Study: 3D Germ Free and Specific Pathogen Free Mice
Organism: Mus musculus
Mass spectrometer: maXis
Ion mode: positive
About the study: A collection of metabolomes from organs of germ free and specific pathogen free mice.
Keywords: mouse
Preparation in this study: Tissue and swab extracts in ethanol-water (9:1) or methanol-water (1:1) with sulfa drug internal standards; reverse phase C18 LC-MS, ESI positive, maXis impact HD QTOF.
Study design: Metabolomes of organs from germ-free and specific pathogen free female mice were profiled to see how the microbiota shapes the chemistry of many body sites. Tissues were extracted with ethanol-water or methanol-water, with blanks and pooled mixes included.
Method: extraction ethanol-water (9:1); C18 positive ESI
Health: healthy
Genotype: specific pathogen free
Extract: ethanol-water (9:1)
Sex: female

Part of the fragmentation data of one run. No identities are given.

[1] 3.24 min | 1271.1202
106.0708  25 | 114.0069  14 |
118.0750  15 | 160.0463  13 |
174.0582  28 | 211.0790  10 |
214.0553  12 | 244.7316  10 |
267.1166  9 | 333.0444  15 |
349.1750  11 | 349.2307  11 |
350.0001  9 | 350.1163  100 |
350.1972  13 | 350.9863  10 |
351.1223  46 | 352.1156  22 |
353.1159  12 | 372.1062  13 |
373.0987  9 | 392.1814  10 |
409.2351  8 | 410.0598  11 |
412.1395  10 | 855.7538  8 |
863.8792  9 | 907.0565  9 |
922.3026  9 | 1009.0776  9 |
1049.7212  10 | 1058.4468  10 |
1058.5374  18 | 1076.4365  8 |
1145.7833  9 | 1167.8441  9

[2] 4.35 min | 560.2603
115.0940  11 | 118.0879  13 |
120.0868  10 | 122.0299  9 |
124.0451  13 | 129.1056  10 |
161.1364  12 | 167.0897  9 |
171.1116  10 | 185.0646  9 |
185.0944  9 | 200.1367  9 |
211.1483  9 | 226.1182  10 |
245.1236  10 | 246.1797  9 |
251.1448  9 | 253.1428  12 |
268.1800  11 | 337.2401  9 |
356.1930  10 | 363.2620  9 |
367.1786  9 | 381.0657  11 |
413.1894  10 | 431.7292  12 |
464.2767  10 | 481.2795  9 |
502.2612  9 | 522.2267  10 |
526.2729  12 | 528.2311  9 |
536.2335  9 | 540.2169  9 |
558.2448  16 | 560.2573  100

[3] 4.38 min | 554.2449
86.1029  15 | 129.1009  9 |
148.0020  16 | 150.0062  9 |
159.0313  11 | 167.0948  9 |
173.1249  10 | 185.1403  9 |
187.1037  11 | 199.0172  10 |
224.1855  11 | 225.1299  12 |
233.1668  11 | 235.1104  10 |
242.1079  10 | 275.0925  9 |
319.2457  12 | 355.1883  12 |
364.8816  10 | 369.1772  14 |
371.3116  9 | 383.2535  9 |
389.6856  14 | 442.2756  10 |
445.7689  14 | 470.7625  12 |
471.1939  10 | 474.1932  12 |
480.2596  11 | 500.2140  11 |
501.2015  9 | 501.3217  12 |
518.2151  32 | 536.2275  24 |
539.2969  9 | 554.2437  100

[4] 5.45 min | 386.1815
96.0855  12 | 111.1137  9 |
114.1407  10 | 123.0535  11 |
131.0280  9 | 137.1013  10 |
142.0775  10 | 149.1433  14 |
155.0929  9 | 159.1217  10 |
165.0738  12 | 168.8648  9 |
169.1051  9 | 183.0906  12 |
186.0802  9 | 192.0217  11 |
199.1520  8 | 207.1411  9 |
217.0995  10 | 217.1200  11 |
217.1602  28 | 225.1271  10 |
231.0772  9 | 233.1911  100 |
234.1924  36 | 235.2050  9 |
240.0125  9 | 250.9623  11 |
253.2568  8 | 259.9211  13 |
280.0803  9 | 288.1820  8 |
303.1794  9 | 338.1317  9 |
341.0511  8 | 353.2514  10

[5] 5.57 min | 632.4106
133.0723  7 | 137.1386  6 |
143.8744  6 | 147.1176  6 |
175.1658  7 | 213.1656  10 |
227.1606  7 | 245.1560  8 |
281.2025  6 | 335.2392  8 |
337.2556  10 | 353.9271  7 |
355.2637  100 | 356.2658  55 |
357.2633  8 | 367.0798  7 |
373.2712  76 | 373.3561  7 |
374.2755  15 | 401.7500  8 |
410.2545  17 | 410.7567  8 |
420.2646  6 | 427.7653  9 |
428.2618  27 | 431.2798  31 |
432.2847  12 | 437.2727  16 |
447.2442  21 | 463.2110  7 |
465.2528  21 | 466.2531  10 |
542.2808  7 | 623.4085  7 |
624.4400  8 | 632.4179  9

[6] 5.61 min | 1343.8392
355.2594  6 | 373.2752  3 |
431.2748  5 | 432.2786  3 |
490.2344  3 | 492.3184  4 |
527.3496  4 | 563.0327  3 |
679.2907  4 | 746.2199  3 |
764.8295  3 | 767.2063  4 |
767.4376  3 | 821.8970  3 |
833.3687  3 | 838.7600  3 |
839.4542  4 | 839.5612  100 |
839.8715  3 | 840.5627  65 |
840.6620  7 | 841.5735  12 |
842.5430  5 | 843.5394  3 |
844.7852  4 | 855.5352  4 |
913.3592  4 | 918.4427  3 |
930.6216  3 | 935.4914  4 |
936.5557  3 | 1013.5782  4 |
1116.8330  4 | 1247.8466  5 |
1248.8694  4 | 1333.0975  3

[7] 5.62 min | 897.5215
124.0783  7 | 205.1944  11 |
221.1895  8 | 307.1656  7 |
329.2750  8 | 338.2776  7 |
355.2636  14 | 357.1578  8 |
373.2754  7 | 387.6516  11 |
393.8640  9 | 423.3526  7 |
431.2743  33 | 432.2695  20 |
433.2752  10 | 433.7015  8 |
442.3382  11 | 450.2751  8 |
453.2475  8 | 473.2845  7 |
489.1330  9 | 489.2328  100 |
489.3046  15 | 490.2366  34 |
491.2318  29 | 492.2395  9 |
508.1857  9 | 582.2785  8 |
635.4255  9 | 643.9069  8 |
663.3812  11 | 709.2169  7 |
730.3406  10 | 748.1923  8 |
842.2178  7 | 845.0527  7

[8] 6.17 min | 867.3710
117.1073  9 | 131.0031  5 |
133.0724  7 | 135.0101  7 |
136.1179  7 | 155.1203  6 |
271.1246  6 | 291.1967  5 |
293.1504  6 | 313.7189  6 |
359.1747  6 | 371.8600  7 |
394.3342  6 | 419.1754  6 |
429.0781  6 | 437.1902  24 |
450.3558  7 | 453.1647  100 |
453.2501  8 | 454.1694  33 |
455.1685  27 | 455.2128  9 |
456.1707  6 | 490.5300  8 |
504.9473  6 | 516.3161  7 |
541.3558  7 | 543.1379  5 |
553.1345  7 | 589.7380  6 |
592.2702  5 | 626.6230  7 |
677.1795  6 | 693.8547  7 |
744.1264  6 | 802.0226  5

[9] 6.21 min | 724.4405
129.0537  9 | 129.1047  9 |
176.0613  9 | 179.1554  6 |
190.9627  11 | 196.1395  8 |
200.1378  8 | 231.0802  9 |
285.1294  7 | 295.1070  7 |
307.2076  7 | 307.2633  8 |
311.1432  7 | 321.2307  7 |
326.2594  8 | 335.2319  9 |
342.8890  6 | 363.0538  7 |
437.1922  100 | 437.4257  8 |
438.1936  37 | 439.1989  20 |
440.1921  6 | 453.1670  11 |
466.2320  8 | 487.7643  9 |
493.1173  7 | 502.2970  7 |
509.1320  7 | 542.9846  7 |
543.9995  6 | 547.2405  8 |
588.2130  6 | 645.2699  7 |
671.0372  6 | 675.1269  7

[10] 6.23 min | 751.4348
90.0385  10 | 142.9364  11 |
144.8128  12 | 157.1021  10 |
163.1537  10 | 180.8943  11 |
220.1501  12 | 228.9758  9 |
288.2763  11 | 297.3478  11 |
298.1298  11 | 317.0368  9 |
328.1938  10 | 335.3264  11 |
337.1416  9 | 338.1570  10 |
339.0166  10 | 356.9362  11 |
413.2621  9 | 416.2213  13 |
430.7963  10 | 437.1930  100 |
438.1951  41 | 439.1956  13 |
441.2102  9 | 443.8865  10 |
454.2065  12 | 489.0249  9 |
505.2192  10 | 511.1567  12 |
537.1269  12 | 550.1598  11 |
551.1254  10 | 584.2758  12 |
607.2681  11 | 655.1182  9

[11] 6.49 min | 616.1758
113.0052  11 | 162.0992  7 |
173.0230  7 | 200.9034  9 |
244.9961  6 | 258.0432  8 |
287.0190  7 | 293.2216  7 |
319.2245  8 | 321.1666  9 |
334.1991  7 | 337.0977  9 |
338.1097  6 | 343.0952  7 |
357.1346  8 | 371.2198  7 |
387.2098  8 | 421.1349  6 |
440.5301  10 | 447.0963  8 |
486.1720  7 | 516.2841  6 |
527.2177  7 | 557.0168  7 |
557.1627  17 | 557.2371  6 |
558.1609  15 | 559.1712  7 |
559.2755  11 | 559.5529  10 |
560.9597  6 | 563.0567  8 |
566.6993  8 | 598.5414  6 |
612.3588  6 | 616.1747  100

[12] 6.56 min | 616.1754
135.1162  3 | 147.0532  5 |
182.9937  4 | 234.0083  4 |
251.1511  4 | 259.2772  4 |
282.2726  4 | 300.0205  5 |
301.2061  4 | 321.1523  4 |
323.2932  3 | 344.1379  4 |
349.8476  4 | 355.1322  5 |
357.2105  4 | 365.2766  4 |
397.3632  5 | 437.1154  4 |
443.1707  4 | 461.1980  3 |
482.1827  3 | 500.1430  4 |
517.0521  3 | 519.5955  4 |
522.2548  5 | 555.1667  4 |
555.7504  3 | 557.1660  34 |
558.1634  15 | 559.1637  4 |
573.3243  4 | 596.3159  4 |
607.8513  4 | 614.1837  11 |
614.3870  3 | 616.1755  100

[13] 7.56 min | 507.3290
124.9391  6 | 127.0184  6 |
142.0611  6 | 164.9347  7 |
176.0747  7 | 184.0765  7 |
242.2907  5 | 243.1176  5 |
245.1364  6 | 246.0834  7 |
247.1989  6 | 256.8920  5 |
265.8708  7 | 270.1076  5 |
271.1017  7 | 276.1060  5 |
281.1360  6 | 319.3171  6 |
336.3286  6 | 337.9930  8 |
349.6845  6 | 350.1716  6 |
362.1911  6 | 367.3277  11 |
369.0517  6 | 377.2382  5 |
381.1942  6 | 402.2725  7 |
417.1999  8 | 435.2684  5 |
445.2996  7 | 460.9553  7 |
461.2705  10 | 498.5134  6 |
505.3330  7 | 507.3285  100

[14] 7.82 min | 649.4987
93.9543  6 | 125.0013  6 |
145.1002  6 | 184.0723  11 |
184.8892  7 | 193.1060  6 |
194.1210  7 | 197.7828  6 |
205.0610  7 | 216.1079  8 |
224.0192  6 | 230.1326  6 |
262.9489  8 | 284.8826  6 |
299.2571  6 | 311.2576  6 |
315.8668  8 | 319.1870  12 |
319.2205  8 | 321.2400  100 |
322.2058  6 | 322.2428  32 |
323.1364  7 | 323.2209  10 |
323.2541  36 | 323.3008  6 |
324.2665  8 | 337.2094  6 |
343.2250  7 | 351.2502  16 |
351.2977  6 | 353.2547  6 |
377.3039  6 | 389.2116  6 |
399.2562  6 | 629.2982  6

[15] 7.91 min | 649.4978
122.0629  5 | 164.9333  5 |
178.1219  6 | 184.0765  11 |
189.8518  6 | 195.1080  6 |
255.1964  5 | 256.9937  5 |
263.1388  6 | 264.2686  5 |
283.2729  7 | 284.8896  8 |
291.6816  7 | 301.8723  7 |
304.2570  6 | 307.1518  6 |
309.1652  5 | 316.1950  5 |
319.2215  18 | 320.2232  6 |
321.1603  7 | 321.2412  100 |
322.2400  36 | 327.2223  8 |
344.2559  6 | 349.2344  7 |
349.2742  12 | 351.2465  28 |
361.2758  6 | 363.2909  7 |
376.3232  5 | 418.2231  6 |
419.1994  6 | 433.2713  6 |
587.4610  6 | 603.4045  5

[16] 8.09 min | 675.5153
87.0463  8 | 109.0388  11 |
152.0535  9 | 158.0829  9 |
165.9767  9 | 172.0545  8 |
186.0857  9 | 209.1143  8 |
224.0162  8 | 267.1137  8 |
291.2103  9 | 294.2133  10 |
297.0912  8 | 297.1357  9 |
301.1755  8 | 318.2134  8 |
318.2453  10 | 319.0721  9 |
319.1538  8 | 319.2272  25 |
321.1654  9 | 321.2391  100 |
322.3079  10 | 322.9541  9 |
351.2139  11 | 361.2007  9 |
363.2446  10 | 377.2667  19 |
378.2745  9 | 386.2681  9 |
392.9381  10 | 402.2813  9 |
407.2274  11 | 433.3067  8 |
577.3445  8 | 579.5198  9

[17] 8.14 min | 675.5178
136.0839  6 | 184.0737  6 |
210.0350  6 | 224.0161  10 |
262.0728  6 | 284.8880  8 |
291.2475  8 | 301.9451  6 |
303.1414  6 | 311.1959  8 |
319.1504  6 | 319.2239  16 |
320.2283  9 | 321.2399  100 |
322.2101  6 | 322.2420  48 |
322.2735  10 | 323.1147  8 |
323.1519  6 | 323.2520  7 |
324.1482  6 | 325.2694  6 |
363.2813  12 | 365.1060  6 |
370.2401  6 | 371.0668  6 |
375.2484  7 | 377.2659  69 |
378.1613  7 | 378.2732  15 |
398.3508  6 | 405.2881  8 |
455.2073  6 | 616.1970  8 |
621.4238  7 | 628.4005  6

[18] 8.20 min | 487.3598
109.0678  8 | 135.0009  9 |
147.0534  10 | 148.0845  8 |
148.9978  8 | 152.0952  7 |
157.0948  11 | 159.1143  9 |
169.1596  10 | 175.1028  10 |
180.9507  7 | 194.0961  10 |
207.0984  6 | 253.0293  7 |
266.2632  7 | 271.7469  9 |
277.2103  9 | 283.0525  7 |
301.1375  8 | 311.1961  10 |
319.1928  12 | 320.3125  9 |
323.1435  8 | 335.2978  9 |
339.2843  7 | 341.1799  9 |
370.2480  7 | 374.8752  7 |
380.2751  7 | 417.2892  7 |
423.2675  7 | 438.2638  7 |
441.2359  7 | 485.3663  8 |
485.4057  9 | 487.3590  100

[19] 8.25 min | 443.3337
50.9999  13 | 81.0752  13 |
95.0886  9 | 118.0924  10 |
123.0488  10 | 127.0877  13 |
129.1012  10 | 136.0797  24 |
142.9540  27 | 147.0461  9 |
147.0822  9 | 163.0218  9 |
163.9087  11 | 164.9347  9 |
165.0573  11 | 165.1121  9 |
167.0410  11 | 179.1156  12 |
187.9313  9 | 197.0823  19 |
209.0739  12 | 223.9387  8 |
235.1746  9 | 241.1132  13 |
241.1965  13 | 261.2238  9 |
263.1938  9 | 279.0932  10 |
307.3610  12 | 314.2823  10 |
324.2126  11 | 367.2665  10 |
378.8148  11 | 418.0690  9 |
440.8974  11 | 443.3351  100

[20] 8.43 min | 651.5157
73.9138  13 | 142.9556  10 |
189.0421  12 | 195.2276  13 |
204.0971  12 | 224.0175  10 |
231.1348  13 | 234.9796  12 |
246.0959  12 | 263.2294  14 |
284.8881  16 | 285.2103  11 |
291.2713  11 | 311.1610  11 |
315.2170  11 | 317.2708  11 |
319.2585  19 | 321.2365  100 |
321.2972  12 | 322.2406  22 |
322.2732  12 | 323.2094  24 |
324.1090  12 | 329.2070  11 |
341.2423  10 | 343.2465  14 |
349.2744  10 | 350.1307  11 |
353.2710  25 | 355.3199  11 |
361.3026  10 | 364.2065  11 |
367.1258  12 | 371.2510  27 |
377.3148  10 | 480.2385  14

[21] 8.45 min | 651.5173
116.0729  10 | 209.1487  10 |
221.1455  10 | 223.1275  9 |
226.0498  12 | 251.1294  9 |
253.0989  9 | 267.1884  9 |
269.0698  9 | 301.1341  9 |
301.1755  11 | 304.2709  9 |
305.2390  16 | 307.2253  9 |
319.2674  13 | 321.2415  100 |
321.2845  17 | 322.2510  28 |
323.2479  10 | 329.2178  9 |
337.2917  9 | 349.2758  13 |
350.2770  16 | 351.2503  21 |
352.2607  23 | 353.2645  21 |
364.2103  9 | 367.3048  9 |
378.3780  10 | 389.2351  9 |
389.3057  9 | 391.2535  9 |
411.1399  10 | 453.2291  16 |
648.4373  20 | 649.3190  15

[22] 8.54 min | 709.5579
82.9599  1 | 95.9881  1 |
111.9113  1 | 153.1288  2 |
186.0856  1 | 186.8049  1 |
204.9356  1 | 220.1444  1 |
261.1243  1 | 288.3204  1 |
300.9856  2 | 321.7654  1 |
351.2514  6 | 351.7578  1 |
352.2569  2 | 353.1909  1 |
353.2655  100 | 354.2682  21 |
355.2699  3 | 363.2600  1 |
363.7664  1 | 371.1969  1 |
373.2065  2 | 376.9754  1 |
377.3018  2 | 378.2454  2 |
378.2996  4 | 379.2811  87 |
379.3753  1 | 380.2843  19 |
381.2901  5 | 401.8776  2 |
415.2773  1 | 489.3286  2 |
707.3740  1 | 707.4612  2

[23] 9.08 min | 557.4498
98.9275  3 | 112.0880  4 |
140.0826  3 | 183.0637  5 |
205.1234  4 | 218.1552  3 |
223.0620  4 | 223.1719  4 |
230.1536  4 | 242.8510  3 |
263.1486  4 | 265.1516  4 |
265.8123  4 | 284.1436  3 |
285.0087  4 | 287.2481  3 |
288.9756  3 | 301.2105  100 |
301.2551  6 | 302.0763  4 |
302.2124  42 | 302.2525  4 |
303.2202  11 | 311.2863  3 |
313.0360  3 | 318.7133  3 |
337.0981  4 | 342.2343  4 |
441.2439  4 | 469.3234  4 |
490.1556  3 | 496.2743  4 |
509.4731  3 | 554.2896  3 |
555.2559  3 | 555.3806  4

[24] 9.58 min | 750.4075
117.0923  14 | 120.1163  11 |
123.0466  13 | 158.1579  13 |
184.0765  17 | 187.0496  16 |
223.0948  14 | 227.1300  14 |
230.8871  11 | 237.0899  14 |
242.2814  13 | 246.9729  12 |
291.1187  11 | 339.2477  14 |
344.8504  14 | 361.2799  12 |
391.2770  13 | 396.8012  11 |
406.3253  11 | 427.3217  12 |
483.1572  11 | 503.0373  11 |
521.2512  13 | 524.3510  12 |
564.2181  13 | 603.3222  11 |
653.4360  14 | 655.0782  17 |
709.3799  100 | 710.3788  56 |
711.3855  66 | 711.9469  12 |
712.3741  38 | 712.5093  14 |
747.5229  22 | 748.5389  15

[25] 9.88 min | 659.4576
101.1041  12 | 115.0812  11 |
124.0907  18 | 196.1506  10 |
219.0132  10 | 223.0530  12 |
227.1268  11 | 292.2353  12 |
306.1806  11 | 309.0289  10 |
316.2021  10 | 319.1534  10 |
335.1445  16 | 335.2610  11 |
345.1565  11 | 353.2086  18 |
357.1655  10 | 361.2947  10 |
381.2735  10 | 389.3334  10 |
413.2623  10 | 418.2785  14 |
420.3887  11 | 453.1651  10 |
453.2455  13 | 487.3228  10 |
493.3910  11 | 518.3820  12 |
537.3845  19 | 547.3397  13 |
548.3384  10 | 578.4575  12 |
599.4316  22 | 600.4392  14 |
601.4374  10 | 659.4583  100

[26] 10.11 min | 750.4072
75.9214  12 | 115.0791  11 |
166.0969  9 | 184.2112  8 |
206.1153  13 | 245.0584  9 |
265.2746  8 | 271.1179  9 |
273.1477  10 | 323.9406  12 |
331.0451  9 | 335.2611  10 |
339.1595  12 | 358.2145  11 |
369.1393  8 | 377.1761  9 |
389.1289  9 | 416.2459  9 |
419.3094  9 | 424.2041  9 |
433.3253  9 | 471.1424  9 |
561.4401  10 | 580.4241  9 |
605.2520  9 | 696.4329  10 |
709.3793  100 | 710.3802  49 |
710.4995  8 | 711.2465  10 |
711.3776  60 | 711.5328  9 |
712.3790  44 | 713.4074  10 |
747.8776  9 | 750.4011  13

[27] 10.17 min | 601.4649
87.0519  20 | 121.0987  18 |
154.0257  15 | 171.1458  19 |
180.8733  14 | 185.8961  15 |
193.0867  21 | 195.1028  18 |
197.1070  17 | 206.9812  20 |
209.0827  18 | 209.1029  14 |
221.0008  17 | 227.0223  20 |
247.1208  15 | 261.0732  18 |
270.9350  14 | 282.0869  17 |
284.9017  16 | 291.2749  14 |
302.2149  16 | 312.1508  14 |
362.1157  15 | 369.2735  18 |
371.2280  18 | 427.8111  15 |
432.3416  15 | 433.0238  18 |
441.3113  15 | 471.3113  16 |
487.2427  14 | 496.8242  14 |
591.3083  18 | 599.4399  17 |
599.5883  15 | 601.4666  100

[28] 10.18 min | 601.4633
107.9683  14 | 109.0803  15 |
135.0725  16 | 149.1312  14 |
164.9258  13 | 175.1317  12 |
205.9043  12 | 241.0392  12 |
242.9347  16 | 255.0951  14 |
269.9182  13 | 298.9854  16 |
306.9501  15 | 315.1817  12 |
316.2838  13 | 321.2595  13 |
323.1506  17 | 345.2159  13 |
360.2228  13 | 360.8909  17 |
361.3026  15 | 390.2043  15 |
404.0885  15 | 433.4414  15 |
435.3928  12 | 447.9882  14 |
449.0996  15 | 457.1222  13 |
487.2468  15 | 515.3229  13 |
543.3187  13 | 558.4464  14 |
598.4446  12 | 599.4273  20 |
599.5618  13 | 601.4644  100

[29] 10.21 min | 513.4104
117.0750  5 | 125.0879  5 |
128.0936  5 | 135.0955  6 |
137.1037  5 | 161.0456  7 |
161.0961  5 | 161.1390  5 |
164.9282  6 | 167.1129  5 |
172.1821  5 | 175.1131  5 |
184.9755  5 | 193.0781  5 |
197.1151  6 | 221.0744  6 |
252.0530  6 | 258.0529  5 |
271.1604  5 | 282.2835  5 |
289.2561  8 | 291.7632  5 |
297.1217  6 | 297.2108  5 |
305.1728  5 | 318.7954  5 |
344.0864  6 | 349.1157  6 |
363.2509  6 | 371.1930  6 |
453.1863  6 | 469.3750  6 |
469.8962  5 | 470.3962  6 |
511.4107  9 | 513.4121  100

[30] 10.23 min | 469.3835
95.0944  6 | 123.0421  4 |
125.0078  5 | 141.1290  4 |
153.1263  5 | 163.9112  5 |
177.0888  4 | 181.1029  5 |
182.9937  5 | 185.8876  5 |
195.0608  5 | 205.1604  5 |
214.0844  4 | 230.0781  4 |
247.1132  5 | 263.2452  5 |
263.8583  4 | 294.2163  5 |
309.1757  4 | 310.8837  5 |
329.2787  5 | 330.2931  4 |
341.2089  5 | 341.8812  5 |
350.2047  5 | 353.1944  5 |
356.0693  4 | 357.1542  4 |
367.2130  5 | 369.8384  4 |
423.4019  6 | 433.3789  5 |
437.3149  5 | 454.5159  5 |
467.3357  5 | 469.3859  100

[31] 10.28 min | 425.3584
95.0962  3 | 105.0776  5 |
109.1082  6 | 119.0922  2 |
141.1265  2 | 142.9506  3 |
145.1071  3 | 161.1326  3 |
165.0557  3 | 178.0979  4 |
184.8996  3 | 201.1596  4 |
202.0317  4 | 219.1101  4 |
229.0268  3 | 239.2429  3 |
242.8444  5 | 246.2638  2 |
250.9714  3 | 259.1234  4 |
265.1415  3 | 285.0687  3 |
294.1445  2 | 301.2093  4 |
309.2768  4 | 324.3221  3 |
330.9904  3 | 331.2979  3 |
351.1713  4 | 368.3334  3 |
386.2711  3 | 393.3669  3 |
401.7376  2 | 405.3731  3 |
425.3592  100

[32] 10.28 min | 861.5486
87.0498  13 | 125.0744  14 |
183.0984  14 | 185.1213  18 |
203.0870  12 | 204.0711  12 |
328.6727  12 | 331.1351  13 |
331.7611  13 | 365.2421  13 |
391.2094  14 | 415.1750  75 |
455.1217  15 | 471.2378  67 |
472.2433  12 | 487.1010  12 |
501.3302  12 | 505.4333  14 |
527.2955  100 | 528.2965  20 |
564.2294  17 | 565.2326  12 |
581.2350  37 | 583.4828  17 |
584.3688  12 | 619.2916  14 |
637.3035  19 | 675.3583  15 |
693.3508  17 | 731.4185  12 |
732.4294  15 | 775.6089  13 |
798.5457  12 | 801.5144  14 |
858.5342  17 | 861.5463  31

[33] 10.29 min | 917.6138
233.1150  17 | 255.1263  17 |
267.1261  18 | 273.0816  17 |
341.1829  20 | 367.2241  19 |
415.1742  58 | 416.1753  53 |
471.2305  81 | 472.2361  24 |
481.0873  18 | 527.2996  100 |
528.3011  34 | 560.7707  17 |
563.2191  23 | 563.2563  23 |
581.2350  76 | 582.2418  40 |
583.2427  17 | 583.3582  25 |
602.0473  20 | 619.2879  23 |
619.3842  18 | 637.2995  30 |
638.3107  20 | 639.4259  20 |
664.4923  16 | 675.3486  24 |
675.4826  19 | 687.4696  16 |
693.3599  16 | 731.4202  17 |
732.4100  33 | 749.4296  17 |
751.4197  17 | 787.4845  22

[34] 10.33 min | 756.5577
97.1073  6 | 113.0984  5 |
162.0514  6 | 178.0983  7 |
184.0729  7 | 191.1773  6 |
195.0639  6 | 202.8553  6 |
203.1272  5 | 209.1230  6 |
261.1713  5 | 271.1051  7 |
289.0942  6 | 299.1918  6 |
300.8169  5 | 337.1323  6 |
342.7718  6 | 352.1684  6 |
354.8556  5 | 422.2907  8 |
446.1811  6 | 450.3392  7 |
472.0840  7 | 524.3740  5 |
527.3690  6 | 531.1005  5 |
595.3513  5 | 627.0563  7 |
627.6190  5 | 685.1487  6 |
696.5040  9 | 711.3805  9 |
712.3879  7 | 713.3886  7 |
753.4808  8 | 756.5605  100

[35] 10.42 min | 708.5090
137.0595  15 | 149.0996  11 |
196.8696  13 | 200.9909  11 |
205.1605  11 | 219.0545  12 |
225.0735  12 | 233.9568  12 |
239.1449  12 | 293.1741  14 |
295.1481  12 | 342.7751  12 |
345.2343  12 | 358.1695  12 |
371.1587  12 | 374.2364  14 |
382.2272  11 | 387.1318  12 |
390.0825  12 | 399.0891  11 |
419.2445  12 | 451.2927  13 |
495.2668  37 | 541.3603  11 |
551.3302  39 | 552.3322  18 |
553.3325  11 | 595.8893  15 |
607.3898  100 | 608.3940  31 |
663.4504  96 | 663.5099  17 |
664.4564  26 | 665.4617  13 |
683.4530  11 | 708.5017  20

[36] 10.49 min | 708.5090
107.0612  6 | 118.9578  6 |
163.1180  6 | 191.0284  5 |
200.1263  5 | 242.2841  5 |
269.0888  6 | 295.1511  6 |
310.9220  5 | 320.8600  5 |
345.1857  5 | 362.7619  7 |
371.1543  5 | 387.2602  5 |
393.2132  7 | 439.2023  13 |
495.2632  44 | 496.2688  16 |
497.2722  14 | 513.4014  5 |
551.3281  90 | 552.3307  43 |
553.3390  6 | 606.3569  5 |
607.3895  100 | 608.3911  75 |
608.4938  6 | 610.4073  6 |
663.4525  69 | 663.5392  10 |
664.4554  47 | 665.4601  21 |
687.4634  5 | 705.4172  5 |
705.5158  5 | 708.5035  16

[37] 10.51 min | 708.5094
132.1018  4 | 184.0817  4 |
198.8910  4 | 203.1296  4 |
206.0866  5 | 331.3270  5 |
364.1680  4 | 375.2365  5 |
377.2376  4 | 383.1392  4 |
429.2998  4 | 439.1985  10 |
475.7917  4 | 487.9001  4 |
495.2665  46 | 496.2669  24 |
504.4598  4 | 551.2606  5 |
551.3255  65 | 552.3279  39 |
553.3355  8 | 554.5699  4 |
607.3879  89 | 608.3942  51 |
609.3947  19 | 662.8339  4 |
663.4517  100 | 663.5492  6 |
664.4539  61 | 665.4539  12 |
666.4631  5 | 687.4750  9 |
704.8312  4 | 705.3472  5 |
705.7960  4 | 708.5021  5

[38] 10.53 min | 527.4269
97.1111  14 | 107.9661  17 |
109.1092  14 | 123.1214  19 |
159.1165  19 | 162.9074  16 |
163.1486  19 | 166.8765  20 |
170.1224  17 | 181.1243  21 |
191.0148  17 | 191.1439  14 |
203.1324  14 | 217.0788  15 |
225.0285  15 | 225.1836  15 |
239.0893  16 | 255.2186  14 |
263.2838  18 | 269.0824  15 |
273.1935  17 | 277.0974  14 |
298.8028  14 | 343.2276  20 |
354.1924  14 | 357.1390  16 |
357.2366  19 | 359.2872  14 |
455.3340  18 | 470.3732  27 |
483.3706  14 | 483.4149  16 |
487.2724  16 | 525.2556  17 |
525.4227  28 | 527.4267  100

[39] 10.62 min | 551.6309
139.0610  40 | 142.9414  39 |
145.0665  46 | 145.1000  47 |
149.1335  50 | 177.1073  40 |
178.8788  36 | 203.0673  34 |
224.0903  38 | 235.0982  49 |
265.1029  33 | 273.2494  33 |
285.0522  53 | 295.0796  38 |
298.3495  58 | 306.3058  38 |
309.8996  38 | 320.9314  36 |
324.1730  38 | 327.1180  34 |
357.1579  37 | 363.2128  41 |
385.2564  32 | 391.2923  32 |
393.0795  32 | 403.2055  45 |
422.1062  33 | 427.3007  63 |
432.3532  36 | 438.1217  42 |
445.3746  32 | 483.1479  44 |
549.3414  67 | 549.4933  49 |
549.7496  37 | 551.6293  100

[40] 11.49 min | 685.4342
69.0479  18 | 83.0921  16 |
132.1042  21 | 133.0862  13 |
169.0535  15 | 176.0694  14 |
205.1178  18 | 206.8981  15 |
216.9268  16 | 217.1845  14 |
271.0297  15 | 279.1863  18 |
314.9171  14 | 315.1958  27 |
353.1387  15 | 370.1867  16 |
371.1932  17 | 374.1480  17 |
385.1553  14 | 390.1846  19 |
421.4943  20 | 423.2632  17 |
424.8433  15 | 457.2369  15 |
462.4031  17 | 477.3286  18 |
480.8834  14 | 485.1035  14 |
492.1030  14 | 546.4925  17 |
551.7889  22 | 677.7176  16 |
683.3922  15 | 683.4288  23 |
683.6527  17 | 685.4371  100
